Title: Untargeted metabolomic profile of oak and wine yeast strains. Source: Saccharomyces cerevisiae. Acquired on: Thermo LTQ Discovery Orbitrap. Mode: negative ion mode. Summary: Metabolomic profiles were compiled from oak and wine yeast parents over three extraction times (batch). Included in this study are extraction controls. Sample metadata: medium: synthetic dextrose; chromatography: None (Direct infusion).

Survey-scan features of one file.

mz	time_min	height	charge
163.990	0.03	1.1e5	-
656.072	0.04	3.4e5	-
656.156	0.04	2.2e5	-
655.168	0.05	2.3e5	3
72.808	0.05	2.3e4	-
72.848	0.06	7.9e4	-
163.931	0.07	6.9e4	-
163.963	0.07	5.4e4	-
96.960	0.08	6.8e6	-
326.613	0.08	1.7e5	-
341.109	0.08	1.3e5	-
163.917	0.09	9.7e4	-
338.988	0.09	9.7e4	-
259.022	0.09	8.0e4	-
699.746	0.09	4.1e4	-
72.891	0.09	3.1e4	-
655.638	0.10	3.5e5	-
655.883	0.10	1.3e5	-
131.083	0.10	1.0e5	-
163.895	0.10	1.0e5	-
306.076	0.10	9.1e4	-
72.836	0.10	7.8e4	-
216.919	0.10	4.1e4	-
156.991	0.10	2.5e4	-
196.280	0.10	2.3e4	-
655.373	0.10	3.9e5	-
655.195	0.10	2.8e5	-
654.998	0.10	8.1e4	-
72.816	0.10	6.2e4	-
655.142	0.11	1.4e5	-
163.873	0.11	1.3e5	-
655.072	0.11	1.2e5	-
253.217	0.11	9.9e4	-
72.818	0.11	6.0e4	-
163.819	0.11	5.3e4	-
72.798	0.11	4.8e4	-
72.803	0.11	4.8e4	-
655.296	0.12	2.5e5	-
145.062	0.12	2.1e5	-
59.014	0.12	1.8e5	-
326.607	0.12	1.5e5	-
163.811	0.12	1.1e5	-
163.834	0.12	9.6e4	-
163.794	0.12	9.1e4	-
72.810	0.12	8.2e4	-
163.828	0.12	7.2e4	-
72.801	0.12	4.3e4	-
428.819	0.12	3.5e4	-
655.659	0.13	5.8e5	-
72.850	0.13	6.9e4	-
655.337	0.14	2.6e5	-
163.869	0.14	8.2e4	-
163.803	0.14	5.6e4	-
72.804	0.14	4.7e4	-
72.822	0.14	4.6e4	-
81.953	0.14	4.4e4	-
299.259	0.14	4.0e4	-
72.792	0.14	2.6e4	-
96.960	0.14	1.1e7	-
194.928	0.14	2.3e6	-
227.202	0.14	1.3e6	-
255.233	0.14	5.0e5	-
98.956	0.14	5.0e5	-
89.025	0.14	4.3e5	-
216.909	0.14	3.5e5	-
330.851	0.14	3.0e5	-
655.613	0.14	2.5e5	-
91.040	0.14	2.2e5	-
196.923	0.14	2.0e5	-
326.585	0.14	2.0e5	-
421.226	0.14	2.0e5	1
119.035	0.14	1.3e5	-
78.959	0.14	1.2e5	-
281.248	0.14	1.1e5	-
163.856	0.14	9.2e4	-
163.882	0.14	9.2e4	-
98.965	0.14	7.8e4	-
199.170	0.14	7.6e4	-
72.824	0.14	6.3e4	-
163.823	0.14	5.3e4	-
656.265	0.14	3.9e4	-
111.009	0.14	3.4e4	-
79.958	0.15	1.1e6	-
655.553	0.15	3.7e5	-
352.833	0.15	1.1e5	-
656.043	0.15	9.8e4	-
656.212	0.15	3.8e4	-
655.381	0.16	3.8e5	-
655.438	0.16	2.9e5	-
163.861	0.16	9.8e4	-
72.840	0.16	7.7e4	-
72.806	0.16	4.7e4	-
326.602	0.17	1.9e5	-
87.009	0.17	7.9e4	-
679.683	0.17	5.3e4	-
506.725	0.17	5.0e4	-
72.812	0.17	4.6e4	-
180.060	0.17	3.9e4	-
488.755	0.17	3.7e4	-
232.883	0.18	2.2e6	-
368.807	0.18	3.8e5	-
655.211	0.18	2.6e5	-
71.014	0.18	2.5e5	-
655.167	0.18	1.9e5	-
228.205	0.18	1.7e5	-
234.878	0.18	1.2e5	-
171.139	0.18	1.2e5	-
143.035	0.18	1.0e5	-
504.729	0.18	1.0e5	-
254.958	0.18	8.9e4	-
271.228	0.18	7.7e4	-
466.773	0.18	7.0e4	-
325.184	0.18	6.8e4	-
163.807	0.18	6.0e4	-
195.557	0.18	5.5e4	-
196.932	0.18	5.1e4	-
297.153	0.18	4.3e4	-
83.014	0.18	4.1e4	-
72.794	0.18	2.8e4	-
72.783	0.18	2.7e4	-
149.046	0.18	2.7e4	-
194.937	0.18	5.1e5	-
311.168	0.18	1.0e5	-
97.960	0.18	8.7e4	-
370.804	0.18	8.4e4	-
272.056	0.18	7.6e4	-
102.056	0.18	7.2e4	-
265.148	0.18	5.2e4	-
406.763	0.18	5.0e4	-
215.033	0.18	4.9e4	-
88.041	0.18	3.0e4	-
655.837	0.19	2.2e5	-
655.810	0.19	2.1e5	-
163.917	0.19	7.9e4	-
163.965	0.19	7.7e4	-
131.035	0.19	5.6e4	-
75.009	0.19	2.9e4	-
655.688	0.20	4.1e5	-
655.872	0.20	2.2e5	-
495.042	0.20	1.7e5	-
163.936	0.20	1.2e5	-
224.948	0.20	1.2e5	-
234.883	0.20	7.7e4	-
72.875	0.20	5.4e4	-
254.865	0.20	3.7e4	-
178.963	0.20	3.6e4	-
314.979	0.21	2.2e5	-
206.937	0.21	9.3e4	-
163.960	0.21	8.8e4	-
163.992	0.21	7.3e4	-
72.871	0.21	6.3e4	-
164.010	0.21	5.9e4	-
310.012	0.21	3.5e4	-
278.027	0.21	3.1e4	-
656.114	0.22	5.4e5	-
655.943	0.22	2.0e5	-
164.019	0.22	1.0e5	-
656.406	0.22	7.4e4	-
132.030	0.22	7.0e4	-
434.929	0.22	4.3e4	-
655.969	0.22	3.5e5	-
656.038	0.22	3.5e5	-
656.063	0.22	3.3e5	-
655.847	0.22	2.0e5	-
72.891	0.22	9.0e4	-
163.974	0.22	6.9e4	-
72.880	0.22	5.6e4	-
354.152	0.22	4.0e4	-
130.088	0.22	3.8e4	-
452.900	0.22	3.6e4	-
96.960	0.23	5.1e6	-
277.023	0.23	4.3e5	-
277.033	0.23	3.5e5	-
326.588	0.23	2.2e5	-
59.014	0.23	1.5e5	-
450.902	0.23	1.4e5	-
174.089	0.23	1.2e5	-
270.839	0.23	1.1e5	-
325.125	0.23	6.7e4	-
232.902	0.23	5.4e4	-
163.986	0.23	3.9e4	-
280.985	0.23	3.4e4	-
338.989	0.23	3.3e4	-
146.046	0.24	2.5e5	-
163.903	0.24	1.0e5	-
163.947	0.24	9.1e4	-
168.991	0.24	8.6e4	-
655.253	0.25	3.0e5	-
655.299	0.25	1.5e5	-
655.053	0.25	1.1e5	-
326.579	0.25	9.7e4	-
163.865	0.25	8.7e4	-
163.793	0.25	5.5e4	-
326.570	0.25	4.0e4	-
655.796	0.26	3.7e5	-
134.916	0.26	1.7e5	-
163.931	0.26	1.0e5	-
163.943	0.26	8.1e4	-
72.848	0.26	7.6e4	-
308.795	0.26	4.4e4	-
360.122	0.26	2.9e4	-
656.021	0.26	1.4e5	-
656.080	0.26	1.3e5	-
156.991	0.26	9.6e4	-
194.947	0.26	7.3e4	-
656.338	0.26	5.1e4	-
293.179	0.26	4.8e4	-
72.886	0.26	3.3e4	-
164.021	0.26	3.3e4	-
179.056	0.27	4.2e5	-
655.740	0.27	3.0e5	-
163.967	0.27	1.1e5	-
163.978	0.27	6.9e4	-
72.877	0.27	5.9e4	-
196.279	0.27	2.4e4	-
655.623	0.28	4.2e5	-
359.119	0.28	2.7e5	-
163.889	0.28	1.1e5	-
352.935	0.28	7.7e4	-
72.835	0.28	7.5e4	-
158.970	0.28	6.4e4	-
184.002	0.28	5.8e4	-
397.075	0.28	5.0e4	-
244.893	0.28	4.0e4	-
254.968	0.28	3.5e4	-
655.181	0.29	2.4e5	-
654.973	0.29	7.9e4	-
679.617	0.29	6.6e4	-
419.561	0.29	4.2e4	-
81.649	0.29	2.5e4	-
367.105	0.30	2.4e5	-
655.874	0.30	2.1e5	-
163.952	0.30	8.3e4	-
72.867	0.30	6.9e4	-
72.878	0.30	4.1e4	-
655.528	0.30	3.8e5	-
217.012	0.30	6.3e4	-
72.821	0.30	6.2e4	-
655.934	0.31	1.9e5	-
163.904	0.31	9.7e4	-
163.835	0.31	5.8e4	-
163.963	0.31	5.2e4	-
485.941	0.31	4.3e4	-
450.913	0.31	3.3e4	-
655.639	0.32	4.2e5	-
326.606	0.32	2.1e5	-
163.922	0.32	1.4e5	-
173.105	0.32	3.4e4	-
72.891	0.32	3.4e4	-
163.913	0.33	1.1e5	-
72.851	0.33	8.7e4	-
655.042	0.33	8.6e4	-
163.848	0.33	6.1e4	-
163.825	0.33	5.7e4	-
654.813	0.33	5.2e4	-
326.569	0.33	4.6e4	-
368.107	0.33	3.8e4	-
655.385	0.34	4.0e5	-
655.350	0.34	3.4e5	-
163.851	0.34	1.2e5	-
655.150	0.34	1.2e5	-
163.874	0.34	9.1e4	-
72.830	0.34	7.4e4	-
72.816	0.34	5.9e4	-
163.808	0.34	5.0e4	-
163.763	0.34	4.7e4	-
170.970	0.34	4.5e4	-
326.623	0.34	3.6e4	-
270.849	0.34	3.5e4	-
655.446	0.34	3.6e5	-
326.594	0.34	2.3e5	-
655.825	0.34	1.6e5	-
655.208	0.34	1.0e5	-
163.837	0.34	5.5e4	-
163.789	0.34	4.7e4	-
655.507	0.35	2.9e5	-
163.831	0.35	6.9e4	-
72.806	0.35	6.4e4	-
163.802	0.35	6.1e4	-
236.861	0.36	2.8e5	-
655.753	0.36	2.5e5	-
655.790	0.36	1.6e5	-
163.797	0.36	7.1e4	-
336.817	0.36	6.6e4	-
272.828	0.36	5.2e4	-
190.882	0.36	4.4e4	-
232.929	0.36	4.3e4	-
485.931	0.36	4.2e4	-
163.749	0.36	3.0e4	-
163.739	0.36	2.1e4	-
655.484	0.37	3.5e5	-
655.690	0.37	3.1e5	-
159.007	0.37	1.5e5	-
157.064	0.37	1.5e5	-
115.017	0.37	1.2e5	-
116.960	0.37	8.1e4	-
238.859	0.37	7.5e4	-
154.916	0.37	5.1e4	-
163.996	0.37	5.0e4	-
366.109	0.37	4.5e4	-
320.843	0.37	4.3e4	-
72.871	0.37	3.5e4	-
72.894	0.37	2.6e4	-
655.089	0.38	1.2e5	-
72.812	0.38	8.1e4	-
72.802	0.38	5.3e4	-
656.005	0.39	3.1e5	-
655.856	0.39	2.4e5	-
656.268	0.39	2.1e5	-
656.114	0.39	2.1e5	-
326.600	0.39	2.0e5	-
72.886	0.39	5.9e4	-
72.882	0.39	5.5e4	-
163.931	0.39	5.3e4	-
72.883	0.39	5.1e4	-
164.006	0.39	4.0e4	-
72.876	0.39	3.6e4	-
655.741	0.39	2.7e5	-
655.894	0.39	2.4e5	-
655.815	0.39	2.4e5	-
72.877	0.39	5.9e4	-
196.962	0.39	5.1e4	-
163.908	0.40	9.1e4	-
163.946	0.40	7.1e4	-
163.938	0.40	5.3e4	-
72.868	0.40	3.7e4	-
72.786	0.40	3.0e4	-
655.664	0.41	3.4e5	-
163.884	0.41	6.8e4	-
326.580	0.41	6.2e4	-
163.959	0.41	5.9e4	-
655.709	0.42	3.0e5	-
655.594	0.42	2.9e5	-
220.887	0.42	1.1e5	-
163.899	0.42	9.5e4	-
272.837	0.42	4.0e4	-
655.286	0.43	3.7e5	-
198.905	0.43	1.1e5	-
72.836	0.43	7.2e4	-
72.837	0.43	5.2e4	-
94.981	0.43	2.6e4	-
211.060	0.43	2.5e4	-
655.426	0.43	4.2e5	-
655.397	0.43	3.6e5	-
655.076	0.43	2.4e5	1
182.931	0.43	3.5e4	-
655.149	0.44	2.7e5	-
163.834	0.44	8.9e4	-
163.762	0.44	5.0e4	-
171.139	0.44	3.2e4	-
163.892	0.45	1.1e5	-
163.911	0.45	6.0e4	-
293.179	0.45	4.1e4	-
173.105	0.45	3.2e4	-
93.035	0.45	2.6e4	-
655.228	0.46	2.7e5	-
326.594	0.46	2.1e5	-
654.975	0.46	1.7e5	-
655.051	0.46	1.5e5	-
131.083	0.46	4.8e4	-
326.559	0.46	3.7e4	-
655.819	0.47	2.4e5	-
163.952	0.47	6.9e4	-
160.950	0.47	6.7e4	-
163.869	0.47	6.3e4	-
72.826	0.47	5.4e4	-
72.865	0.47	5.3e4	-
180.988	0.47	3.6e4	-
163.990	0.47	2.7e4	-
99.043	0.47	2.6e4	-
326.588	0.47	2.1e5	-
163.844	0.47	8.8e4	-
72.814	0.47	8.2e4	-
83.014	0.47	4.3e4	-
196.282	0.47	3.0e4	-
655.724	0.48	4.1e5	-
163.928	0.48	9.8e4	-
72.859	0.48	5.1e4	-
236.057	0.48	3.6e4	-
655.008	0.49	3.0e5	-
326.605	0.49	2.2e5	-
163.811	0.49	1.1e5	-
163.768	0.49	6.5e4	-
163.802	0.49	6.1e4	-
72.803	0.49	5.9e4	-
655.597	0.50	3.6e5	-
655.379	0.50	3.6e5	-
163.856	0.50	9.7e4	-
163.895	0.50	8.5e4	-
72.815	0.50	7.4e4	-
72.829	0.50	4.5e4	-
656.047	0.50	3.7e4	-
163.924	0.51	7.8e4	-
163.965	0.51	2.9e4	-
163.830	0.51	1.1e5	-
326.577	0.51	7.8e4	-
72.809	0.51	5.7e4	-
73.030	0.51	3.1e4	-
655.349	0.52	2.9e5	-
195.557	0.52	6.6e4	-
